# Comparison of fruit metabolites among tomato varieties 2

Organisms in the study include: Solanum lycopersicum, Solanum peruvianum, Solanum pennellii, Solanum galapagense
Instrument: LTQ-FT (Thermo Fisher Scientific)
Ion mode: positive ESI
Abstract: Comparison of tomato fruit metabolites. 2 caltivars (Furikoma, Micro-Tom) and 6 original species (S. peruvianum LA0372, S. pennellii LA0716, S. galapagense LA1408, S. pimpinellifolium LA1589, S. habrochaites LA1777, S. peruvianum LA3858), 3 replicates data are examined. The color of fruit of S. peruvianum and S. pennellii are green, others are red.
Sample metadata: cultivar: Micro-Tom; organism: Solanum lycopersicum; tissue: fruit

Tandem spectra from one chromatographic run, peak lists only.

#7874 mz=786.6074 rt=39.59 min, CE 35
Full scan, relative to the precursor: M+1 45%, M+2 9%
365.211,13.7
445.269,9.4
476.502,12.9
498.882,6.5
500.398,7.1
502.360,17.5
504.461,100.0
506.377,6.4
522.139,41.4
524.431,32.5
530.601,6.8
553.488,57.9
554.497,9.5
561.440,12.6
589.819,17.0
593.340,8.0
601.392,49.3
602.627,6.6
606.321,12.5
607.410,13.6
628.389,11.9
631.851,7.9
645.635,38.7
674.065,13.5
727.390,10.5
750.575,37.5
768.426,41.3
769.226,6.4

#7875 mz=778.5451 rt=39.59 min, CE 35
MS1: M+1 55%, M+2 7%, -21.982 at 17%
272.269,4.9
465.405,18.1
466.545,15.9
467.272,19.4
469.052,10.2
500.427,100.0
518.370,83.7
554.274,7.7
616.328,3.7
620.143,9.3
666.437,14.0
671.688,8.5
702.079,36.4
719.153,2.8
734.477,10.3
746.227,6.5
747.264,14.0
751.451,9.0
758.624,6.3
760.292,23.9

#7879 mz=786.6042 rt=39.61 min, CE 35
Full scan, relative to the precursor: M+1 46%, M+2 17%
277.074,13.3
319.282,9.3
331.120,7.7
445.318,8.9
502.374,35.1
504.417,98.2
507.997,11.3
520.024,12.5
522.555,42.7
524.348,20.0
543.390,18.4
553.972,100.0
577.217,8.9
585.607,21.3
598.375,20.5
601.367,16.5
604.104,7.2
608.119,10.9
623.375,12.3
627.495,23.0
645.456,22.8
652.281,9.3
673.065,7.3
732.480,11.0
741.123,9.9
750.283,8.0
754.055,14.7
768.354,84.9

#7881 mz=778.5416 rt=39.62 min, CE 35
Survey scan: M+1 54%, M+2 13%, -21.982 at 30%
364.266,8.4
367.821,7.6
465.170,14.1
500.404,81.9
502.266,7.2
506.324,4.4
518.197,100.0
522.309,14.0
595.189,21.1
598.594,10.2
599.759,5.1
606.557,20.5
613.057,15.5
622.262,8.2
623.826,3.9
637.570,18.8
656.379,4.1
665.213,5.0
675.452,3.7
680.724,9.2
691.049,8.0
700.314,23.5
719.186,32.1
743.593,17.3
746.643,4.3
747.538,14.6
761.871,26.4

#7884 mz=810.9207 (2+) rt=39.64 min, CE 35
665.814,8.7
666.550,7.9
671.554,2.2
679.845,28.0
680.479,24.6
722.553,15.6
723.497,2.1
727.604,4.6
736.512,100.0
737.430,11.7
787.801,9.2
788.494,8.1
793.275,7.3
794.049,2.7
801.548,3.2
994.323,4.3
995.675,2.8
1065.461,8.6
1066.415,2.5
1164.459,16.1
1165.532,10.0
1166.657,2.1
1221.538,6.6
1222.503,5.6

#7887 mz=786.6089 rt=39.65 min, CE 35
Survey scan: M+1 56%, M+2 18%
297.256,4.0
320.353,12.6
365.357,5.9
443.064,10.0
475.237,6.1
502.482,14.1
504.360,34.4
506.857,6.1
518.329,3.8
522.484,48.8
528.702,8.0
553.665,100.0
569.520,3.8
571.501,6.0
572.579,3.6
601.439,17.9
609.265,7.5
624.648,4.6
627.288,13.7
645.222,44.5
670.319,9.5
686.152,13.5
687.784,6.7
692.534,24.9
717.959,6.8
727.171,3.6
733.550,30.4
768.400,56.9

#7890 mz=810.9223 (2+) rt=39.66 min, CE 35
308.216,4.6
538.263,3.3
626.323,3.1
666.089,26.5
671.259,4.2
679.789,53.8
680.488,39.1
690.961,2.6
722.551,20.5
723.475,3.1
727.625,6.5
728.445,2.7
736.286,100.0
736.982,94.4
764.204,3.0
788.060,33.3
788.960,4.0
793.226,15.6
794.010,3.6
994.448,7.7
995.607,2.6
1065.424,15.7
1066.468,4.8
1164.464,30.8
1165.510,18.0
1166.454,4.1
1221.586,13.1
1222.624,8.2

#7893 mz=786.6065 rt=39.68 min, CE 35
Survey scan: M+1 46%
302.786,13.4
351.411,33.5
367.359,7.7
502.415,46.7
504.504,92.8
506.347,33.0
522.476,70.7
524.357,20.3
553.357,7.3
554.310,100.0
559.133,21.8
569.564,43.9
575.410,8.3
589.356,38.5
601.161,21.3
603.589,18.5
624.589,7.2
627.192,60.6
627.835,7.0
644.280,26.1
645.396,26.3
696.534,9.8
698.625,8.4
708.232,8.2
712.309,11.4
736.548,11.7
768.344,56.2
771.618,41.2

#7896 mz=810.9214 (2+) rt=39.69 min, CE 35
308.275,2.6
456.156,2.4
538.195,2.6
666.076,14.2
680.024,53.8
680.889,3.9
722.371,8.5
723.082,8.1
727.696,2.7
728.487,2.2
736.545,100.0
737.362,9.9
787.911,10.1
788.615,9.6
793.214,10.3
801.611,3.7
994.371,3.9
1065.455,8.3
1066.456,3.4
1164.526,16.6
1165.550,9.8
1221.489,6.9
1222.545,4.1
1358.608,2.0

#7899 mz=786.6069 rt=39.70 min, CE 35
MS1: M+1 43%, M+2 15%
351.274,3.5
388.317,3.4
475.393,6.7
502.473,6.4
504.254,54.2
512.600,5.9
522.581,5.3
524.331,8.6
525.797,2.7
553.901,100.0
601.431,8.9
603.514,6.1
627.363,10.7
645.482,49.7
679.734,2.8
722.329,5.0
725.294,6.8
726.358,4.4
768.418,25.9

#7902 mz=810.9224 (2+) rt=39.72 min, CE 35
308.346,3.1
456.350,2.0
665.824,7.5
666.443,7.2
671.152,2.7
680.101,49.5
681.044,5.3
722.581,12.8
723.466,2.8
727.710,5.3
728.485,2.2
736.543,100.0
737.413,9.9
787.790,9.3
788.416,7.3
793.353,9.1
794.193,2.8
801.667,4.2
994.465,3.7
1065.431,8.5
1066.463,3.4
1164.524,17.7
1165.503,9.7
1166.652,2.3
1221.543,8.3
1222.539,3.5

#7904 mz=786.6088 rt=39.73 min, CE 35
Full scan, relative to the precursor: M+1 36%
350.772,20.2
424.492,9.7
433.486,3.7
445.162,2.8
488.430,2.4
502.542,31.8
504.259,67.6
506.412,3.3
522.360,35.2
524.548,22.4
554.216,73.3
556.464,14.0
583.525,2.4
589.564,10.4
591.991,7.4
597.457,9.0
601.430,32.2
603.465,2.4
614.725,15.1
626.971,61.5
631.684,11.9
645.415,100.0
674.770,8.3
677.846,11.6
679.815,27.4
733.704,12.7
753.697,6.2
768.282,80.1

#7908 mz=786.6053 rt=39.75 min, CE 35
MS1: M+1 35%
281.342,6.2
502.161,22.6
504.551,54.3
506.211,42.6
510.545,10.5
522.533,15.6
524.473,6.2
545.619,4.1
553.811,100.0
560.271,10.5
561.554,5.6
565.197,4.9
589.607,24.7
601.373,19.8
603.647,19.9
627.382,67.3
636.284,10.3
644.344,20.0
645.446,42.2
657.944,5.9
688.063,10.6
709.407,5.3
719.237,17.5
726.427,9.3
750.338,9.0
751.375,4.8
768.333,92.9
773.355,7.5

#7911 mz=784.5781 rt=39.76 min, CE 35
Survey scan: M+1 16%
351.010,7.7
441.118,6.7
455.320,4.4
482.909,4.7
500.441,4.7
501.315,4.4
502.421,6.9
503.450,17.8
504.486,12.5
511.386,8.2
512.891,4.8
520.429,12.9
521.269,18.9
522.401,22.5
532.417,7.6
569.607,6.1
599.357,8.8
601.328,4.4
625.240,5.0
643.352,100.0
664.236,6.2
666.676,6.9
686.767,6.6
725.002,10.6
730.007,5.6
740.331,5.9
748.354,12.8
766.749,68.4

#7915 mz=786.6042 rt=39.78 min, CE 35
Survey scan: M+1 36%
250.030,13.4
384.442,6.5
435.393,7.5
473.971,8.2
502.459,31.2
504.221,100.0
505.578,9.0
506.652,11.6
510.301,6.8
512.406,7.2
521.342,8.5
522.479,12.8
524.313,34.0
530.266,6.9
547.975,21.7
553.673,20.8
571.454,11.6
601.462,13.7
603.334,10.4
627.277,72.7
644.379,24.2
645.328,59.1
688.349,6.5
750.494,6.3
751.405,12.6
758.349,15.4
768.383,93.9
771.445,14.1

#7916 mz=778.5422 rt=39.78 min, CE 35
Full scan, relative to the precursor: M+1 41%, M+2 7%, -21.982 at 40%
465.314,6.7
500.258,55.5
517.674,15.9
518.401,82.1
551.276,4.9
552.461,18.1
554.029,100.0
555.402,45.3
583.694,15.2
595.251,21.9
616.586,5.5
637.400,9.0
647.652,16.4
662.526,23.5
664.264,56.3
678.344,6.1
680.702,7.3
700.514,10.8
732.532,8.4
744.666,12.4
760.426,37.7

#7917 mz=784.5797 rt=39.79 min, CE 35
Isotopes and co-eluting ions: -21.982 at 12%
291.314,5.0
317.252,13.7
344.759,5.7
361.991,9.2
387.236,13.0
446.885,5.4
500.860,12.1
502.393,8.9
504.321,27.0
506.490,4.2
519.566,6.2
521.352,9.4
522.373,33.8
573.568,18.3
587.408,15.7
591.620,3.2
599.586,35.8
600.391,6.2
621.394,3.3
625.418,17.0
643.328,100.0
678.072,10.4
683.009,8.4
725.079,14.0
748.294,10.4
760.730,8.9
762.831,5.4
766.485,71.3

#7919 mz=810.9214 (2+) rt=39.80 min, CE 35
308.265,2.1
666.079,13.9
666.955,2.0
671.408,2.5
680.094,52.3
680.939,6.3
722.559,13.7
727.634,5.6
736.552,100.0
737.439,11.8
788.092,22.8
788.997,2.8
793.298,6.3
794.123,3.0
801.594,3.4
994.501,3.8
995.687,2.4
1065.464,6.8
1066.489,3.4
1164.520,19.6
1165.544,9.3
1221.496,8.8
1222.444,3.8

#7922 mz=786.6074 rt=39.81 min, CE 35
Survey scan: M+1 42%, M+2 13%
388.122,8.8
467.303,10.6
489.191,20.5
494.392,27.1
502.471,39.8
504.337,54.9
522.337,41.3
524.245,28.7
530.238,16.3
535.243,11.4
547.362,11.6
553.374,41.5
554.153,100.0
564.959,8.8
573.220,12.6
575.208,24.9
587.226,7.8
589.218,25.5
601.346,59.9
603.462,7.7
627.233,36.0
643.831,9.4
645.483,42.9
705.328,9.3
726.913,11.8
750.732,10.6
768.151,38.0
773.928,17.7

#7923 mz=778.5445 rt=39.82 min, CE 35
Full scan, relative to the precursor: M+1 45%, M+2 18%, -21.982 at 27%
258.169,24.5
359.292,17.1
424.943,4.2
451.332,16.2
465.122,2.7
475.112,4.2
488.583,6.8
492.970,8.7
500.394,100.0
513.520,7.6
518.378,71.6
537.619,17.9
553.667,7.2
595.469,56.1
603.209,32.2
605.669,10.2
645.269,14.5
662.437,7.4
666.714,47.4
690.490,4.2
700.319,17.3
719.403,49.4
734.423,33.7
747.671,4.6
760.217,46.3

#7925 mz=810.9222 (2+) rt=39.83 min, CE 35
308.172,4.8
421.225,2.6
439.251,3.7
456.179,3.5
665.923,14.2
666.618,9.3
679.842,45.2
680.493,32.3
722.651,22.1
727.645,8.6
728.530,2.0
736.300,100.0
736.982,90.2
787.932,20.1
788.543,14.0
793.073,12.1
794.047,5.0
801.545,4.6
994.519,5.1
1065.436,14.0
1066.450,5.5
1164.488,24.2
1165.518,16.4
1166.579,3.4
1221.558,10.9
1222.633,5.6
1358.625,2.9

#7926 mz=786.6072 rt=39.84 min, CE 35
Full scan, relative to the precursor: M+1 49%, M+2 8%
280.946,14.2
439.063,12.3
502.280,25.4
504.513,100.0
506.910,24.2
522.319,41.4
532.451,13.4
543.437,10.2
548.111,18.6
553.943,47.3
583.322,14.2
601.447,20.3
607.180,17.4
611.910,8.3
629.562,8.9
644.509,16.2
645.444,45.8
657.772,34.9
679.974,11.3
708.987,9.6
722.326,41.2
733.599,10.4
739.890,14.3
743.508,15.7
768.592,36.0
769.589,20.9
770.761,42.3
773.375,10.0

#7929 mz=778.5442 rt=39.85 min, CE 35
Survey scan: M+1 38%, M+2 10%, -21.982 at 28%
283.339,10.0
349.276,5.9
383.213,19.3
393.068,15.3
436.336,6.9
468.133,41.2
498.177,7.3
500.404,100.0
511.253,21.3
518.451,72.5
536.521,14.3
552.596,13.2
553.960,38.9
595.433,35.5
597.964,11.7
601.549,5.0
619.799,5.5
626.166,4.8
660.308,4.6
665.191,17.7
678.107,6.0
689.167,19.0
691.701,7.1
719.250,9.4
742.733,20.2
744.562,4.6
760.376,44.0
761.580,20.1

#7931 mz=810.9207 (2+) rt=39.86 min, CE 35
665.915,12.0
666.615,4.7
679.740,31.9
680.463,23.5
722.586,11.3
727.712,4.2
736.570,100.0
737.390,9.7
787.806,9.7
788.465,8.5
793.107,7.3
793.919,3.1
801.632,3.7
994.432,3.5
995.417,2.3
1065.427,5.9
1066.557,2.9
1164.454,18.2
1165.514,8.8
1166.637,2.4
1221.487,7.2
1222.514,4.1

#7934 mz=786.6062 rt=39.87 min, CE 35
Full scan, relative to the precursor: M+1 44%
266.152,8.4
327.354,11.7
475.290,7.3
479.374,10.5
480.422,7.4
499.245,25.3
502.452,23.2
504.490,62.7
522.413,18.9
524.260,9.9
529.460,9.2
541.741,12.0
548.228,8.2
553.391,100.0
554.082,49.1
561.339,7.8
574.825,10.7
575.454,20.1
589.521,10.2
601.533,14.0
603.391,15.9
607.311,24.4
645.180,34.3
645.946,13.0
651.520,16.0
674.545,7.9
737.475,9.6
768.436,27.9

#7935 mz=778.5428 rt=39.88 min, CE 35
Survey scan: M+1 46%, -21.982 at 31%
364.046,12.2
468.297,23.0
500.424,97.6
518.290,56.8
522.686,29.8
536.382,20.1
549.494,16.8
565.102,17.3
595.383,45.0
616.165,11.4
664.029,14.2
679.334,14.8
680.472,47.9
699.847,11.8
719.344,51.2
732.708,5.1
733.649,10.5
746.312,15.5
757.605,28.0
760.457,100.0
761.482,57.9

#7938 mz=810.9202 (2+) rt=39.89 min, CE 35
308.255,4.5
421.226,3.0
439.273,3.8
456.164,3.3
538.370,4.5
657.697,3.0
666.045,29.2
666.964,3.2
671.287,3.4
679.802,54.1
680.452,50.4
722.640,27.3
727.950,9.5
736.332,100.0
736.934,87.2
780.352,4.2
788.053,30.7
788.996,2.5
792.781,5.8
793.614,10.0
801.567,4.7
994.466,6.1
1065.465,12.4
1066.493,6.5
1164.492,29.8
1165.571,16.7
1221.420,12.7
1222.515,8.6

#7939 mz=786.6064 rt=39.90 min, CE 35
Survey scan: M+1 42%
321.241,6.7
349.347,6.7
472.229,32.9
474.956,21.3
479.449,6.1
500.575,6.1
502.526,16.5
504.297,22.0
505.399,8.3
506.392,7.0
522.452,26.1
524.514,31.5
553.644,100.0
554.445,28.2
561.859,23.1
587.337,11.1
601.444,40.8
603.122,20.6
603.822,12.4
627.544,13.2
643.466,11.2
644.367,8.6
645.643,43.6
646.600,12.5
726.406,10.2
740.427,21.1
743.373,6.4
768.322,86.9

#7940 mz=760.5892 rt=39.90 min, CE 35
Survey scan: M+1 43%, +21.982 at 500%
233.896,8.5
343.158,2.9
367.359,4.9
397.356,7.4
453.072,6.0
478.280,17.7
496.300,48.0
503.385,3.6
504.553,9.7
522.505,8.6
544.283,6.1
575.417,100.0
577.687,4.9
598.348,14.7
619.531,11.8
634.227,9.2
644.434,5.0
648.794,3.6
656.503,7.9
660.384,6.4
662.243,5.8
696.434,5.3
709.838,3.9
733.915,5.8
736.351,5.6
740.643,5.4
742.351,4.1
744.348,7.6

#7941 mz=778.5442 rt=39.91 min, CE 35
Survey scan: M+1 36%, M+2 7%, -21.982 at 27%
265.281,12.5
384.081,9.9
444.167,8.2
453.399,7.9
455.497,16.2
467.359,7.9
479.296,6.4
484.388,9.8
500.407,100.0
518.085,41.4
535.267,20.1
548.382,53.1
551.321,12.0
554.339,12.8
570.412,6.8
575.220,7.1
637.583,6.8
661.487,7.7
665.550,17.3
671.946,21.6
678.455,39.5
701.253,7.5
703.561,46.0
705.314,7.9
714.224,13.6
716.415,17.7
719.239,9.8
760.274,17.9

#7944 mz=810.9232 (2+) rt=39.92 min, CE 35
308.309,4.5
439.074,5.2
456.130,3.2
538.300,3.5
555.247,4.1
626.269,2.4
666.026,20.1
667.007,3.3
679.822,44.3
680.439,37.8
722.602,16.7
727.587,8.7
736.309,100.0
737.009,83.4
788.094,28.3
788.906,4.7
792.763,3.4
793.592,5.5
801.629,4.9
994.411,6.0
995.456,3.2
1065.406,10.2
1066.470,6.5
1164.479,27.9
1165.460,15.6
1166.449,2.4
1221.460,11.6
1222.510,5.1

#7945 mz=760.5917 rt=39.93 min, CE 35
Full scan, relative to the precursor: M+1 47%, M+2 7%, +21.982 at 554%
309.383,13.2
455.047,2.8
478.446,27.3
496.287,26.9
504.487,100.0
505.479,2.1
522.448,2.7
546.928,2.4
549.288,12.8
573.458,12.5
575.294,80.4
577.027,7.7
578.074,3.3
579.918,2.3
586.457,7.2
598.409,18.2
601.769,4.5
618.423,3.6
635.188,12.7
662.397,38.3
677.897,10.3
741.929,36.5
742.560,8.6

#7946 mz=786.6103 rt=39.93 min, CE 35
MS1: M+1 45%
320.143,10.0
349.798,17.3
438.075,11.0
502.353,65.9
503.464,11.7
504.260,100.0
522.416,36.5
524.293,20.1
553.896,92.4
571.499,10.4
574.054,20.2
589.256,29.0
595.121,12.9
597.445,11.7
600.899,22.4
603.573,15.9
644.478,54.8
645.572,39.3
665.199,21.4
668.404,24.2
688.876,14.3
694.840,12.5
703.141,11.3
727.319,12.0
732.739,13.2
746.469,18.5
750.018,14.4
768.241,35.4

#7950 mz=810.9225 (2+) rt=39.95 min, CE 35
666.119,17.6
671.057,3.3
680.041,52.2
680.887,5.2
722.563,11.4
727.608,4.6
736.501,100.0
737.347,15.2
787.801,7.8
788.453,9.4
793.028,5.9
794.101,7.0
801.664,4.8
994.412,2.8
1065.426,7.0
1066.522,4.0
1164.448,17.9
1165.545,8.4
1166.555,2.2
1181.430,2.5
1221.508,7.1
1222.466,4.9

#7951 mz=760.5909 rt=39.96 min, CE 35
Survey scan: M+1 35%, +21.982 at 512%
239.062,4.4
399.086,2.2
424.904,4.8
441.061,5.8
445.235,3.0
448.546,8.5
462.357,4.0
478.364,10.0
496.338,18.2
503.286,6.4
504.388,8.2
520.004,2.4
521.588,6.0
547.357,8.7
549.174,5.5
575.533,100.0
577.788,7.8
581.191,2.3
598.388,12.7
619.480,2.1
644.317,6.7
662.115,2.6
662.843,4.3
701.414,2.1
706.629,2.1
741.991,4.1
742.618,9.2

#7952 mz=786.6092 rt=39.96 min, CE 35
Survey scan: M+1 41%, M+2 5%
371.080,4.8
422.086,11.8
502.236,15.3
503.846,11.6
504.522,37.7
507.315,3.2
521.763,16.6
522.570,8.4
524.568,10.5
528.494,20.0
553.822,100.0
554.422,13.0
560.553,3.2
589.833,6.5
599.535,3.8
601.680,25.3
602.648,5.4
603.717,16.7
609.416,13.1
627.734,5.6
632.549,7.0
644.932,6.3
645.570,8.3
654.661,4.3
725.114,4.8
741.628,6.4
751.033,5.1
768.296,28.5

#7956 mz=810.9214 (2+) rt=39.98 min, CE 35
308.206,4.8
439.146,2.8
538.299,2.8
666.102,22.0
666.984,5.8
680.072,68.1
680.900,9.5
722.625,22.6
723.546,4.1
727.679,4.0
728.326,2.5
736.374,100.0
737.005,64.4
788.076,27.0
789.079,3.4
792.933,7.1
793.653,8.3
794.520,2.6
801.557,3.3
994.445,4.0
995.489,3.3
1065.463,10.6
1066.564,5.2
1164.508,24.7
1165.606,14.2
1166.598,4.0
1221.497,12.3
1222.590,6.2

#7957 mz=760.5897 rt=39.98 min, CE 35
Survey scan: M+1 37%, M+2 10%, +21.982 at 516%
269.943,3.4
324.203,3.0
393.189,8.1
452.926,17.0
453.531,9.7
457.083,8.9
472.454,12.3
476.056,5.4
478.370,17.2
496.385,22.6
504.517,50.5
516.291,2.2
533.406,3.0
547.211,5.4
575.377,100.0
577.370,11.9
581.022,4.9
598.384,18.2
619.383,12.8
644.373,2.5
662.244,17.1
699.473,2.1
723.440,4.6
724.458,4.5
743.057,7.5
753.385,4.0

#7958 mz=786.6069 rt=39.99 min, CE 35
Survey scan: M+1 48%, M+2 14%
305.216,3.1
337.368,3.1
423.402,3.7
450.326,4.6
477.373,5.8
504.479,56.4
506.340,10.4
522.302,17.3
552.367,9.2
553.499,100.0
554.205,11.2
574.752,5.7
575.567,6.9
601.229,16.2
601.830,7.9
603.397,6.2
604.209,4.2
609.258,6.3
622.267,3.8
627.615,3.4
631.235,3.2
644.598,24.2
645.512,27.7
688.330,6.9
750.290,5.0
752.597,6.1
768.471,11.7
772.471,6.8

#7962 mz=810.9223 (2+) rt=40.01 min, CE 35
308.280,5.0
555.227,2.9
665.928,24.8
666.703,9.3
680.062,88.2
680.985,7.0
722.414,13.3
723.046,12.4
727.721,11.7
728.492,3.0
736.316,100.0
736.961,88.1
779.841,2.7
788.073,29.8
788.996,4.8
792.636,6.3
793.562,15.5
801.541,5.6
994.437,6.7
995.492,4.8
1065.414,17.0
1066.493,8.0
1164.528,25.9
1165.607,17.2
1166.526,4.3
1221.477,12.3
1222.530,6.4
1223.590,2.6

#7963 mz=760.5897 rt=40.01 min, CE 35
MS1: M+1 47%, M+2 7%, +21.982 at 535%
329.192,3.2
364.090,7.9
368.381,7.9
437.145,4.2
453.310,9.2
457.679,9.3
478.377,17.4
492.448,5.7
494.228,7.9
496.149,43.1
504.496,33.3
525.908,5.2
549.160,10.6
558.149,7.0
575.353,100.0
577.326,3.4
580.619,6.4
598.119,26.0
599.437,4.8
644.646,6.0
657.544,13.9
662.020,11.8
666.506,4.4
698.452,10.9
702.871,11.1
705.773,3.8
737.008,4.5
742.477,25.6

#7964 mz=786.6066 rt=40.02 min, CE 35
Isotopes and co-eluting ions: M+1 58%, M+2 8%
246.197,6.4
306.147,2.9
349.257,2.7
354.151,5.6
372.102,4.2
407.280,4.7
436.992,2.3
447.409,5.5
500.427,14.2
502.574,6.6
504.217,29.2
506.376,3.4
522.289,23.3
524.438,5.1
525.229,4.4
553.909,100.0
571.244,2.6
589.376,2.2
601.517,23.8
603.374,2.3
640.409,2.1
645.379,26.1
663.318,11.2
666.318,2.9
679.773,7.1
723.088,7.7
735.452,2.4
768.384,19.2

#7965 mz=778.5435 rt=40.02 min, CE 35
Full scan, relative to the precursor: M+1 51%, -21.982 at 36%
374.226,4.5
390.349,7.9
441.130,5.8
465.216,8.0
466.300,5.3
468.290,5.1
500.406,100.0
516.897,8.8
517.993,20.7
518.616,24.1
534.298,2.1
535.212,12.2
536.563,13.1
553.386,20.6
579.394,7.7
595.672,11.8
599.215,24.2
609.331,7.0
616.228,8.3
650.153,8.1
663.920,9.0
677.612,7.4
678.363,3.1
760.392,4.6

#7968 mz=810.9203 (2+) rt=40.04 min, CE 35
308.193,2.2
456.265,2.9
665.740,8.5
666.473,7.2
679.787,29.5
680.445,28.3
722.587,15.0
723.544,2.2
727.714,5.6
736.573,100.0
737.469,9.7
787.778,10.0
788.501,8.8
793.132,6.3
793.890,3.1
994.420,4.0
1065.375,6.6
1066.471,4.2
1164.440,15.8
1165.437,8.1
1166.535,2.1
1221.541,5.6
1222.575,3.2
1358.625,2.2

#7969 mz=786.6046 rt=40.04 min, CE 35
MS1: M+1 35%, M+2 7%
371.225,4.3
475.313,6.8
502.382,17.9
504.505,47.2
506.281,15.3
516.427,8.8
517.427,3.5
522.341,44.3
524.425,17.3
530.447,8.0
553.708,100.0
554.701,8.4
560.625,3.8
597.503,5.7
601.468,16.0
603.409,24.3
627.331,8.0
644.650,16.3
645.569,14.3
656.208,6.9
685.230,6.5
688.385,4.0
726.510,7.0
735.616,10.6
740.601,6.9
751.074,18.8
754.673,3.8
768.170,22.5

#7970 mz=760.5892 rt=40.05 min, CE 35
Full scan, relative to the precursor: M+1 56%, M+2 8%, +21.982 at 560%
424.431,6.8
429.200,5.6
455.371,8.6
456.983,2.6
478.334,6.8
496.379,19.2
502.576,14.6
504.475,38.9
514.820,8.6
520.884,2.4
522.533,6.3
530.375,4.7
535.733,2.2
547.364,4.9
549.418,8.4
556.455,4.4
575.388,100.0
576.167,3.8
598.311,6.0
619.316,11.9
644.146,20.2
660.129,3.8
662.878,4.9
675.977,6.3
715.073,5.0
737.377,4.0
742.454,9.1

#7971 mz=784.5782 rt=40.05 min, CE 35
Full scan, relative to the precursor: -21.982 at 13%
387.388,18.6
468.448,16.9
503.162,53.5
504.328,42.9
506.551,4.9
510.463,10.2
519.937,5.4
521.251,11.9
522.600,14.8
554.024,13.1
591.661,6.7
599.538,22.3
601.446,12.1
603.629,16.1
621.165,6.3
622.616,9.0
642.607,17.6
643.463,100.0
671.043,6.1
686.455,4.9
690.344,12.5
722.764,7.8
725.335,17.6
739.083,5.1
741.151,12.1
743.302,7.2
766.072,10.9
766.792,14.9

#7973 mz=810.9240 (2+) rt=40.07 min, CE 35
308.254,2.7
665.850,10.2
666.659,5.5
671.415,2.2
679.785,30.0
680.419,29.2
722.277,4.8
722.954,8.6
727.512,3.9
728.442,4.1
736.560,100.0
737.388,10.3
788.060,20.8
788.962,3.2
793.204,7.4
794.006,3.0
801.743,4.6
994.375,4.0
1065.433,8.5
1066.469,2.6
1164.503,18.2
1165.550,9.3
1166.567,2.8
1221.432,6.6
1222.451,4.5

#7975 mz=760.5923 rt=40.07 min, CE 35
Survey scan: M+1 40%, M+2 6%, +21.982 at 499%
222.187,3.6
283.905,6.6
318.865,4.5
343.214,2.7
403.437,4.9
433.887,3.0
435.180,2.5
452.756,17.0
453.388,8.8
478.205,6.4
496.392,24.5
504.402,26.1
533.690,5.6
549.452,4.4
574.906,12.0
575.554,100.0
598.470,15.2
600.615,4.4
608.561,2.4
619.291,9.9
661.985,3.0
695.747,8.5
713.895,5.7
735.462,4.4
742.384,12.6

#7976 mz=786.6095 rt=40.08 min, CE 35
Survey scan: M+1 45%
263.238,5.6
315.144,9.8
321.688,9.6
341.394,6.2
363.144,9.1
369.220,10.0
477.808,5.3
500.522,7.2
502.417,32.9
504.586,32.9
511.585,5.9
522.349,30.6
524.346,10.8
543.429,13.1
548.117,6.8
553.696,100.0
554.397,31.7
557.239,15.9
601.722,14.4
629.578,9.0
644.500,9.9
645.346,42.0
688.342,28.8
698.338,5.6
705.520,5.3
756.473,10.5
768.432,51.7
769.340,10.1

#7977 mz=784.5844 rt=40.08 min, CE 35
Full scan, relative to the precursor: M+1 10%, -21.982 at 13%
336.401,9.8
351.359,8.8
443.319,16.8
479.133,9.3
502.320,8.8
503.201,16.6
504.506,30.5
521.459,11.3
522.522,7.1
524.386,8.8
547.743,12.0
586.940,14.1
589.395,8.7
591.399,14.6
599.314,22.7
600.475,8.7
601.362,15.2
607.079,6.1
643.463,100.0
668.520,10.5
686.669,17.4
720.763,7.4
739.403,7.0
740.119,8.2
740.966,6.9
748.874,10.8
766.035,32.1
768.326,11.1
